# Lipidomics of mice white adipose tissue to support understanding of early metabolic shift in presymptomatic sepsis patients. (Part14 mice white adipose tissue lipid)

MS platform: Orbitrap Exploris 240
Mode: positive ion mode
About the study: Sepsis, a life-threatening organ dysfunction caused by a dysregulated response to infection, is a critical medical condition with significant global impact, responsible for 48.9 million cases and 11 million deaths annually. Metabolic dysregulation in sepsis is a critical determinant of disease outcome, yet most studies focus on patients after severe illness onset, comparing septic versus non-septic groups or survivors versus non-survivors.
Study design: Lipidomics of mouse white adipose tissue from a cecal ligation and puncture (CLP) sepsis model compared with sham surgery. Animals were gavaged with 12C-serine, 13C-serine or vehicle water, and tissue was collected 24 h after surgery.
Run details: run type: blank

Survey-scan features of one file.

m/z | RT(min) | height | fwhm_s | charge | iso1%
956.708 | 19.35 | 6.2e4 | 14 | - | -
500.379 | 19.35 | 5.2e4 | 11 | - | -
876.531 | 19.36 | 7.9e4 | 249 | - | -
914.679 | 19.36 | 6.8e4 | 21 | - | -
571.430 | 19.36 | 6.5e4 | 9 | - | -
780.235 | 19.36 | 5.8e4 | 6 | - | -
656.494 | 19.36 | 5.7e4 | 22 | - | -
914.013 | 19.36 | 5.5e4 | 5 | - | -
767.563 | 19.37 | 7.8e4 | 23 | - | -
772.568 | 19.37 | 7.7e4 | 9 | - | -
604.791 | 19.37 | 7.6e4 | 20 | - | -
557.446 | 19.37 | 7.1e4 | 77 | - | -
365.105 | 19.37 | 5.7e4 | 10 | - | -
784.574 | 19.37 | 5.6e4 | 15 | - | -
659.515 | 19.37 | 5.2e4 | 9 | - | -
686.203 | 19.38 | 6.3e4 | 18 | - | -
760.057 | 19.38 | 5.4e4 | 3 | - | -
251.185 | 19.38 | 5.2e4 | 21 | - | -
875.652 | 19.39 | 1.4e5 | 5 | - | -
754.553 | 19.39 | 8.2e4 | 7 | - | -
665.461 | 19.39 | 6.8e4 | 25 | - | -
830.608 | 19.39 | 5.9e4 | 5 | - | -
808.594 | 19.39 | 5.7e4 | 5 | - | -
909.555 | 19.39 | 5.2e4 | 37 | - | -
796.582 | 19.40 | 8.9e4 | 22 | - | -
643.151 | 19.40 | 8.0e4 | 42 | - | -
798.924 | 19.40 | 5.9e4 | 11 | - | -
834.615 | 19.42 | 7.0e4 | 8 | - | -
537.167 | 19.42 | 6.3e4 | 11 | - | -
424.897 | 19.42 | 5.4e4 | 11 | - | -
385.179 | 19.43 | 6.3e4 | 22 | - | -
624.236 | 19.43 | 5.6e4 | 76 | - | -
225.043 | 19.43 | 5.4e4 | 26 | - | -
413.266 | 19.43 | 4.9e4 | 14 | - | -
439.382 | 19.44 | 7.1e4 | 71 | - | -
705.522 | 19.44 | 6.2e4 | 6 | - | -
815.596 | 19.44 | 5.8e4 | 6 | - | -
285.154 | 19.44 | 5.6e4 | 21 | - | -
1091.744 | 19.44 | 5.3e4 | 11 | - | -
933.693 | 19.45 | 6.9e4 | 12 | - | -
